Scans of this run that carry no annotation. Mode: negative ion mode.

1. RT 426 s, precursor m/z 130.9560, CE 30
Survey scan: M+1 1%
75.7008=100%

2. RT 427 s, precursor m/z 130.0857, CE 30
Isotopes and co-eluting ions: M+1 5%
53.2268=7%
56.6970=8%
78.7848=7%
130.0856=100%

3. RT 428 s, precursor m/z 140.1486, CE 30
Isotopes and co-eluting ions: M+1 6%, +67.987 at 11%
56.0945=4%
79.7984=4%
90.2077=4%
110.4789=4%
140.1486=100%

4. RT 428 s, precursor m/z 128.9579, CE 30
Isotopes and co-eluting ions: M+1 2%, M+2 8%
55.5096=79%
71.0561=100%

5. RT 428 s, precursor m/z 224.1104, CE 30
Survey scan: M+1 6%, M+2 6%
140.1485=100%

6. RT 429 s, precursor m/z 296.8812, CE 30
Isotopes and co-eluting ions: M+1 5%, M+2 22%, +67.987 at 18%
65.4330=7%
75.5680=6%
111.3129=6%
122.9734=7%
128.9579=100%
135.2406=6%
171.1960=6%
199.3454=25%

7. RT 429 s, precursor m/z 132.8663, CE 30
51.9542=2%
54.2843=2%
73.3450=2%
130.6112=2%
132.8662=100%

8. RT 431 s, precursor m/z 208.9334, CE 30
52.8043=70%
72.0974=64%
82.8413=66%
94.7781=59%
95.6380=58%
166.6242=76%
201.5064=100%

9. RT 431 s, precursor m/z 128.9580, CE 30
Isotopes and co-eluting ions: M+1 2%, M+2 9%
52.1309=100%
59.0980=81%
62.8630=88%

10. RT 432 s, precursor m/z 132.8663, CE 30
77.7488=1%
105.1010=1%
132.8663=100%

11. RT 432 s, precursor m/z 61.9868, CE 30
61.0337=1%
61.9868=100%

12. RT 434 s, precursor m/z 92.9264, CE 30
63.8151=15%
65.8570=15%
70.6810=14%
72.0814=16%
92.9264=100%

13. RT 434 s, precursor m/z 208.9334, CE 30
57.5913=56%
63.2481=53%
63.2653=49%
108.9316=76%
154.9467=100%
172.9560=67%
201.4913=93%

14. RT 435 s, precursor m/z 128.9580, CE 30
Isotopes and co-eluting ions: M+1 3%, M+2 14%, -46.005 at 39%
66.4519=98%
67.1245=100%
76.2029=100%
108.3685=93%

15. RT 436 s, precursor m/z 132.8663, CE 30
52.3827=1%
95.9205=2%
132.8662=100%

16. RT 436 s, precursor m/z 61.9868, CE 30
61.9868=100%

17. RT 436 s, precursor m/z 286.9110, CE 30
63.1019=2%
64.6395=3%
71.3453=2%
90.1841=2%
116.5684=3%
139.3970=2%
199.5293=10%
232.9237=100%

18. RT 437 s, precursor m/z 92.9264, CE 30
53.7441=15%
57.1726=16%
65.9184=16%
65.9720=15%
92.9266=100%

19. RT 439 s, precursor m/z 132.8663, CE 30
50.8177=2%
56.3076=2%
61.1148=2%
99.4693=2%
132.8663=100%

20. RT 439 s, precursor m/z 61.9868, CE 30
61.9868=100%

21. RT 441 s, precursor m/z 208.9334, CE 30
84.3245=40%
154.9465=86%
172.9573=100%

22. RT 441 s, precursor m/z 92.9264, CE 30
83.0026=13%
88.5209=13%
92.9263=100%

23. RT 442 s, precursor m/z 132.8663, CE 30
65.3062=2%
74.1756=1%
88.0346=1%
92.3203=2%
105.7617=1%
109.9980=1%
132.8663=100%

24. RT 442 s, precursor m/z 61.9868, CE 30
61.9868=100%

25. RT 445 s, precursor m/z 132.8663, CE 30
59.6625=2%
68.2421=1%
68.6161=2%
72.0120=1%
103.2156=1%
132.8662=100%

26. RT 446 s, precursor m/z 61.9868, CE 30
61.9868=100%

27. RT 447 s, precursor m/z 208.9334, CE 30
104.0443=65%
129.1174=55%
152.0743=61%
154.9456=66%
172.9567=91%
200.7623=100%

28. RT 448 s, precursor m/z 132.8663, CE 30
66.7173=2%
87.3766=2%
91.9839=2%
97.2190=2%
103.8315=2%
132.8663=100%

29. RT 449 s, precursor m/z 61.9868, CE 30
61.9868=100%

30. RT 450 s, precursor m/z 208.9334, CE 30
52.1969=65%
63.3028=73%
150.3838=62%
165.4806=71%
172.9558=100%
183.3104=77%
198.5618=74%

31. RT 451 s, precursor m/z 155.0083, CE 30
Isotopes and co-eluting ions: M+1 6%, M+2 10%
111.0184=100%

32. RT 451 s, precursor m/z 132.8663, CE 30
55.7721=2%
62.0616=2%
93.1818=2%
132.8663=100%

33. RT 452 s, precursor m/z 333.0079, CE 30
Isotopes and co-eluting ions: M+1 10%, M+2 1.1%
111.0184=100%
155.0083=64%
176.9893=2%
201.0553=2%

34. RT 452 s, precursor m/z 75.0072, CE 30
68.1478=5%
69.3356=5%
72.9916=6%
75.0072=100%

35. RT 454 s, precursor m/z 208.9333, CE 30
50.7809=52%
66.3766=53%
70.3865=49%
86.1889=50%
91.8373=56%
151.8721=55%
161.6380=58%
201.5002=100%
202.3015=56%

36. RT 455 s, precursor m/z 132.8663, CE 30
54.6692=2%
54.9819=2%
56.6315=2%
60.6049=2%
62.5999=2%
104.3658=2%
129.0984=2%
132.8662=100%

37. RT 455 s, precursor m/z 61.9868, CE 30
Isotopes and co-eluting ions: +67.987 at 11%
61.9868=100%

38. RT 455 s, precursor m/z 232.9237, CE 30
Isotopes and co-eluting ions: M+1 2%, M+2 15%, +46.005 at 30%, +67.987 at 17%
201.1739=3%
214.9130=62%
232.9236=100%

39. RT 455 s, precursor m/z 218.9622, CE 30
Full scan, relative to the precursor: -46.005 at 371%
51.4975=6%
60.9062=5%
62.4162=6%
82.2669=6%
154.9459=87%
167.2250=6%
172.9566=100%
178.5999=6%

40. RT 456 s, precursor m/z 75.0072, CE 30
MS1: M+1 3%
53.1926=4%
56.1880=4%
60.9595=4%
68.9370=4%
75.0072=100%

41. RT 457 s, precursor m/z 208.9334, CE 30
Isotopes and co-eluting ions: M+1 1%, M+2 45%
107.7239=85%
120.1088=90%
128.1060=83%
201.4899=100%

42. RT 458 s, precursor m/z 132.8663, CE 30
53.9375=2%
57.6570=2%
77.6932=2%
114.5069=2%
132.8662=100%

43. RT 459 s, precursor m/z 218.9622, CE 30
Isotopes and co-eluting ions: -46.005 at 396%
77.0161=3%
92.4856=4%
92.4921=4%
95.8414=4%
104.4293=5%
154.9459=90%
172.9566=100%

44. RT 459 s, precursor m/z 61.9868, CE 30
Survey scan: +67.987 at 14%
61.9868=100%

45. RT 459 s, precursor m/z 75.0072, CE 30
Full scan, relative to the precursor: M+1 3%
53.4995=4%
53.7353=4%
57.7424=5%
61.6116=4%
75.0072=100%

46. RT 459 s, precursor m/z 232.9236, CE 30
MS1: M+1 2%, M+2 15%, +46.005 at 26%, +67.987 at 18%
214.8891=3%
214.9128=68%
232.9235=100%

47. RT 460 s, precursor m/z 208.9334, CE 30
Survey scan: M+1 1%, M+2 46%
53.0306=88%
69.9881=65%
78.0674=78%
91.8612=99%
98.8553=78%
108.0445=100%
124.9774=75%

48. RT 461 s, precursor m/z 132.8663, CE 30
51.5159=2%
54.0890=2%
61.4481=2%
66.7185=2%
132.8662=100%

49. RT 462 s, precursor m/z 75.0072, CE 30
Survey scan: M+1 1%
50.4273=4%
51.0275=3%
55.4262=3%
55.9313=4%
66.2911=4%
66.3199=4%
72.9917=6%
75.0072=100%

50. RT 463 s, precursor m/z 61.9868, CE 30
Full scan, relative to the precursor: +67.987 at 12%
56.0763=1%
61.9868=100%

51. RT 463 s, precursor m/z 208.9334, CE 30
52.5598=45%
65.4667=41%
72.5667=46%
83.4381=53%
111.4290=44%
131.3175=45%
141.3622=48%
181.4037=41%
188.8920=42%
201.4957=100%

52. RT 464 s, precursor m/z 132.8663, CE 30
56.8022=2%
57.5106=2%
72.3299=2%
74.5675=3%
91.5574=2%
132.8661=100%

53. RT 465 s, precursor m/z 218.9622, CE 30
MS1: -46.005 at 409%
83.8117=4%
90.6736=4%
97.3137=3%
154.9458=69%
159.2380=4%
172.9565=100%
193.7420=4%
201.1584=5%

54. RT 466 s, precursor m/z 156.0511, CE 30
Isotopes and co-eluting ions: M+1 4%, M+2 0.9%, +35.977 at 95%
69.0079=3%
86.0348=4%
96.0187=100%
113.0453=9%

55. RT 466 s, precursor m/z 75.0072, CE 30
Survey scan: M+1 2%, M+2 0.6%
68.6246=4%
69.5113=5%
75.0072=100%

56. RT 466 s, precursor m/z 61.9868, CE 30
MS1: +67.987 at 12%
52.0217=1%
61.9868=100%

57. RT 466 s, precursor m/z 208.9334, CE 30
71.5371=64%
76.5977=63%
142.0455=63%
201.4875=100%

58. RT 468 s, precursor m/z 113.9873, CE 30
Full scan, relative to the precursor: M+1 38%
56.2571=100%
84.1495=82%

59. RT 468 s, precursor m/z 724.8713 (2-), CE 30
112.9840=100%
180.9719=22%
248.9592=61%
316.9465=40%
384.9333=17%
452.9220=8%
520.9065=3%

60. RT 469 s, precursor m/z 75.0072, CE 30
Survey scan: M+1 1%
65.1404=5%
66.9857=5%
75.0071=100%

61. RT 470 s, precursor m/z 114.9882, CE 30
53.4252=77%
61.5841=100%
63.6141=81%
66.9904=75%
69.3630=70%
71.2404=80%
82.8346=78%
83.8519=76%
97.9672=90%

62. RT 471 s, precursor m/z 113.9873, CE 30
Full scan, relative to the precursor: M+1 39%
51.7060=71%
65.4446=78%
66.8986=72%
74.5949=75%
74.6000=73%
76.0301=80%
88.2922=78%
88.9717=100%

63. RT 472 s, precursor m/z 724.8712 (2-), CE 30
112.9840=100%
180.9716=21%
248.9594=58%
316.9465=41%
384.9343=17%
452.9220=8%
520.9094=4%

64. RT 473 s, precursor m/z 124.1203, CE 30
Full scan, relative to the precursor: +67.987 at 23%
75.9298=16%
79.0889=17%
117.1547=17%
124.1207=100%

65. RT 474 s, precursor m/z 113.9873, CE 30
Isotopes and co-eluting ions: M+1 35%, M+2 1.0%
50.1308=100%
66.6841=82%
77.6551=95%

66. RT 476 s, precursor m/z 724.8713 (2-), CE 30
112.9840=100%
180.9715=20%
248.9593=61%
316.9468=42%
384.9335=18%
452.9215=8%
520.9097=4%

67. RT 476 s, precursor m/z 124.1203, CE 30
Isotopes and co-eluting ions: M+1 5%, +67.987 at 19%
87.0652=11%
104.1102=10%
124.1203=100%

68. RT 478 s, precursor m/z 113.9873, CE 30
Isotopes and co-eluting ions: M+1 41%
50.4372=80%
55.1965=88%
55.3895=78%
59.3806=86%
88.2062=100%

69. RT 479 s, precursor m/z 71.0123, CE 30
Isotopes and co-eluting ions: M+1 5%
69.9530=54%
71.0124=100%

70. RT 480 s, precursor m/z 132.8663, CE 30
56.9990=2%
60.0839=2%
115.0073=3%
132.8662=100%

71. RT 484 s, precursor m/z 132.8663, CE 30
61.3441=2%
63.5249=2%
64.0544=2%
73.5268=2%
75.3991=2%
96.1648=3%
107.2542=2%
128.7609=2%
129.2662=2%
132.8661=100%

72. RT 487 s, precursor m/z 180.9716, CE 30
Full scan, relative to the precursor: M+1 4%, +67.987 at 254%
69.9679=5%
92.9186=11%
101.0227=9%
112.9840=100%
167.2167=5%

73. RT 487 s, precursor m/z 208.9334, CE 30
69.8203=98%
138.0026=90%
146.1854=95%
152.3256=100%

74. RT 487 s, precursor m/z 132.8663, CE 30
50.0484=2%
95.9544=2%
128.8408=2%
132.8663=100%

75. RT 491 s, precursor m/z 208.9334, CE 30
64.3860=59%
81.8235=73%
160.5103=79%
199.7512=100%

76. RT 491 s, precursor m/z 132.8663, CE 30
58.0787=3%
76.5566=3%
91.0576=6%
132.8662=100%

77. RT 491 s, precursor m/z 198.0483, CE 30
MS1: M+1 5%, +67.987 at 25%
88.0388=100%
130.0605=28%
156.0266=2%

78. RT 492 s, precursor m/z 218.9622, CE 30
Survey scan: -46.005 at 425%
75.4101=3%
140.5837=3%
152.4847=3%
154.9458=76%
172.9565=100%

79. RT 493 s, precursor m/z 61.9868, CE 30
61.9868=100%

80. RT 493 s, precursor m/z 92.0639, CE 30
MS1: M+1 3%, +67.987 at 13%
50.3931=1%
55.7663=2%
64.4424=2%
65.0129=3%
92.0639=100%

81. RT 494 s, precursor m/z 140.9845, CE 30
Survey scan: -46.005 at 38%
115.9774=100%

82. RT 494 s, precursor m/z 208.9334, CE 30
68.4423=89%
113.4592=89%
154.9456=100%

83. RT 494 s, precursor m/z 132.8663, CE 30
51.5428=2%
71.0121=3%
75.7852=2%
132.8663=100%

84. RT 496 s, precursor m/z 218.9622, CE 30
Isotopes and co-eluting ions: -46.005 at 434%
57.1606=5%
73.1125=5%
154.9460=92%
172.9568=100%
191.8422=6%

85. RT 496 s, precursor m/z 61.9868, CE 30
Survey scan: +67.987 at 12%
61.9868=100%

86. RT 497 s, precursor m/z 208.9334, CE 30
89.0244=60%
90.9336=60%
172.9568=69%
201.5026=100%

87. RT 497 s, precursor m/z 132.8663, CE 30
50.9712=2%
51.0208=2%
94.1689=2%
98.3444=2%
111.5285=2%
132.8662=100%

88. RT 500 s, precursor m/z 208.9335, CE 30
50.4441=52%
66.4455=49%
83.7283=52%
92.6847=57%
94.4431=56%
154.7950=55%
170.0215=59%
187.9051=65%
192.6120=55%
201.4939=100%

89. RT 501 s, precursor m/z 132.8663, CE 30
69.9512=2%
126.0182=2%
128.1633=2%
132.8663=100%

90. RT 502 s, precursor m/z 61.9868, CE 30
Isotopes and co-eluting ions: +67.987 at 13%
61.9868=100%

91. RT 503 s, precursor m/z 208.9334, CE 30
60.7734=71%
71.5191=71%
88.5681=83%
114.8698=92%
130.6514=83%
154.9474=100%

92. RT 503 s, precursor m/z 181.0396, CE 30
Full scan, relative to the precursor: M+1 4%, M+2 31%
73.0139=10%
75.0295=11%
112.9843=6%
123.0807=100%
132.9888=7%
181.0395=8%

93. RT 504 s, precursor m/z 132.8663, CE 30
75.6140=2%
119.4029=2%
132.8663=100%

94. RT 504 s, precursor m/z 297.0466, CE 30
73.0138=9%
75.0294=10%
123.0807=100%

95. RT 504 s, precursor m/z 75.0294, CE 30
51.6491=5%
51.6675=5%
65.4025=5%
75.0295=100%

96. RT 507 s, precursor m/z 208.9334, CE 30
84.9315=70%
154.9462=66%
201.5044=100%

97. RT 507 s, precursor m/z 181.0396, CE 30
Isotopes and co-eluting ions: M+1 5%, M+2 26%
71.0121=3%
73.0137=10%
75.0294=10%
92.9184=8%
112.9840=10%
123.0808=100%
132.9882=8%
136.9084=3%
181.0398=8%

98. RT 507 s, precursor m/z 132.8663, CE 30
75.6743=2%
109.4311=2%
119.2160=2%
132.8662=100%

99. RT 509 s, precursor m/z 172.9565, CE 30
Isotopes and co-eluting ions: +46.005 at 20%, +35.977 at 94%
129.1020=3%
154.9458=100%
172.9565=20%

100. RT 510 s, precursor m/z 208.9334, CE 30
92.9167=58%
201.4910=100%

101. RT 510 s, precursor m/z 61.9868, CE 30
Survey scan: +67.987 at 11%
53.9525=1%
61.9868=100%

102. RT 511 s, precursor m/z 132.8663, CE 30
75.5881=3%
95.0342=2%
123.0117=2%
126.4728=2%
132.8663=100%

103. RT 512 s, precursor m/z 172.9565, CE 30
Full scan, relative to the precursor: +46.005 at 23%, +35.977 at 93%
128.8765=3%
154.9458=100%
172.9567=21%

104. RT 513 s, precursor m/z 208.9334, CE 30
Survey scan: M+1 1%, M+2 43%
51.6224=73%
69.2303=74%
73.6758=71%
172.9559=75%
189.0210=83%
201.5032=100%

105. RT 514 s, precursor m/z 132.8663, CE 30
77.9095=2%
106.6741=2%
121.8163=2%
132.8663=100%

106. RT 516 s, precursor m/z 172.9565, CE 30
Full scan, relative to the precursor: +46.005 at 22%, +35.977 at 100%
154.9458=100%
172.9564=23%

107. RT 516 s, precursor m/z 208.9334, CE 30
73.2231=78%
82.6069=80%
84.0901=84%
113.4156=88%
122.4939=98%
201.4972=100%

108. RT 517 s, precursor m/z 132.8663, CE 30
97.9743=2%
112.0896=2%
132.8662=100%

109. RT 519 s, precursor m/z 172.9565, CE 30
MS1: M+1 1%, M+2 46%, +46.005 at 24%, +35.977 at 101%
154.9459=100%
172.9566=21%

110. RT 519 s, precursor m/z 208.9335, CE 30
100.4119=71%
125.1768=60%
172.9571=100%
188.4629=63%
201.4920=69%

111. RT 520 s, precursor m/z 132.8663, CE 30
59.7400=2%
64.4354=2%
107.4326=2%
125.9142=2%
129.4839=2%
132.8663=100%

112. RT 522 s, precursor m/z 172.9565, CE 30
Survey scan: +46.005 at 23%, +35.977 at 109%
154.9458=100%
172.9559=24%

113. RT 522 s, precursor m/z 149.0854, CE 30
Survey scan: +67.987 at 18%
87.0627=21%
103.0809=20%
130.0692=32%
131.0745=30%
149.0856=100%

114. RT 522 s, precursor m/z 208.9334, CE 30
65.8401=22%
99.1702=20%
104.7030=19%
149.0851=21%
150.3958=17%
151.0945=100%
168.6858=23%
187.9700=19%
201.3640=20%
201.3830=27%

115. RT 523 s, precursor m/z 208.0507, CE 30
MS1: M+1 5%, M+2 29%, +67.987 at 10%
131.0754=7%
132.0815=2%
150.0917=100%
199.0177=5%
208.0511=6%

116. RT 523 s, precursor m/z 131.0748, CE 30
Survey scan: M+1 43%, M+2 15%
79.0634=10%
111.9737=11%
112.0574=11%
131.0745=100%

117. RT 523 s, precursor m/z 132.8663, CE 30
55.9814=2%
132.8663=100%

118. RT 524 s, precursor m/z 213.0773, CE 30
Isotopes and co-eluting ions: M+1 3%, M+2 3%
63.9611=4%
64.9688=12%
109.0388=1%
127.0500=6%
128.0336=2%
145.0603=44%
147.0992=5%
149.1148=10%
157.0153=2%
213.0771=100%

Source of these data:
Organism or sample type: Homo sapiens
Instrument: Thermo Q Exactive Plus Orbitrap
Material: jejunum lumen supernatant
Method: HILIC, negative mode
Time: time point 19
Sample: factor: Time point 19
Data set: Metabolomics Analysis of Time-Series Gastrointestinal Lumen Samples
